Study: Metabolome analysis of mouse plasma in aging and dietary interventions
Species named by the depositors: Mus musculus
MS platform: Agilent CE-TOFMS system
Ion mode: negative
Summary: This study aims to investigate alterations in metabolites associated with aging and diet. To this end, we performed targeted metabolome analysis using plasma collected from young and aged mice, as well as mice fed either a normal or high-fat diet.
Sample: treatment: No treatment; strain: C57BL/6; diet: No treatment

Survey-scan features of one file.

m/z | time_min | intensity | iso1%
118.615 | 27.26 | 1.7e3 | -
61.595 | 27.26 | 1.6e3 | -
121.958 | 27.27 | 1.4e3 | -
118.172 | 27.28 | 1.9e3 | -
123.993 | 27.28 | 1.7e3 | -
61.737 | 27.28 | 1.5e3 | -
119.974 | 27.29 | 6.2e3 | -
157.038 | 27.29 | 5.0e3 | -
60.953 | 27.29 | 2.5e3 | -
61.381 | 27.29 | 1.9e3 | -
118.400 | 27.29 | 1.8e3 | -
61.673 | 27.29 | 1.5e3 | -
121.727 | 27.29 | 1.5e3 | -
60.419 | 27.31 | 4.3e3 | -
120.856 | 27.31 | 2.6e3 | -
118.010 | 27.31 | 1.8e3 | -
118.939 | 27.32 | 1.7e3 | -
61.354 | 27.34 | 1.8e3 | -
121.675 | 27.34 | 1.5e3 | -
92.162 | 27.35 | 5.9e3 | -
144.991 | 27.35 | 2.3e3 | -
92.582 | 27.36 | 1.7e3 | -
124.035 | 27.36 | 1.6e3 | 33
60.826 | 27.37 | 2.8e3 | -
61.668 | 27.37 | 1.6e3 | -
60.771 | 27.38 | 2.9e3 | -
294.982 | 27.38 | 1.9e3 | -
121.746 | 27.38 | 1.4e3 | -
62.066 | 27.41 | 1.4e3 | -
60.148 | 27.42 | 6.8e3 | -
121.201 | 27.42 | 2.2e3 | -
118.324 | 27.44 | 1.9e3 | -
121.386 | 27.44 | 1.9e3 | -
118.204 | 27.45 | 2.0e3 | -
60.369 | 27.46 | 4.7e3 | -
144.995 | 27.46 | 2.2e3 | -
118.679 | 27.46 | 1.6e3 | -
118.755 | 27.46 | 1.6e3 | -
91.036 | 27.46 | 1.5e3 | -
150.048 | 27.46 | 1.4e3 | -
